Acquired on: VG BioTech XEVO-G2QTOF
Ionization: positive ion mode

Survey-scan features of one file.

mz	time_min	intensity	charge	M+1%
542.211	6.14	1.7e2	-	-
707.366	6.15	6.4e2	-	-
569.294	6.15	2.1e2	-	-
520.264	6.15	3.7e2	-	-
625.258	6.15	3.6e2	-	-
467.228	6.15	3.3e2	-	-
503.251	6.15	2.7e2	-	-
551.282	6.15	2.2e2	-	-
504.283	6.15	2.1e2	-	-
288.244	6.15	2.0e2	-	-
213.161	6.15	2.0e2	-	-
583.211	6.15	1.6e2	-	-
481.220	6.15	1.4e2	-	-
443.233	6.15	1.2e2	-	-
423.284	6.16	7.8e2	-	-
551.238	6.16	7.1e2	-	-
451.246	6.16	6.7e2	1	25
288.240	6.16	3.5e2	-	-
568.222	6.16	3.4e2	-	-
314.140	6.16	3.0e2	-	-
784.412	6.16	2.8e2	-	-
616.365	6.16	2.6e2	-	-
805.341	6.16	2.3e2	-	-
549.285	6.16	2.2e2	-	-
709.370	6.16	2.0e2	-	-
452.237	6.16	1.7e2	-	-
163.147	6.16	1.7e2	-	-
459.306	6.17	5.8e2	1	35
283.175	6.17	3.9e2	-	-
175.146	6.17	3.6e2	-	-
424.293	6.17	3.4e2	-	-
767.378	6.17	3.2e2	-	-
570.253	6.17	2.9e2	-	-
109.102	6.17	2.3e2	-	-
545.256	6.18	3.3e2	-	-
505.225	6.18	3.0e2	-	-
147.115	6.18	2.8e2	-	-
708.381	6.18	2.7e2	-	-
305.242	6.18	2.6e2	-	-
397.129	6.20	4.4e2	-	-
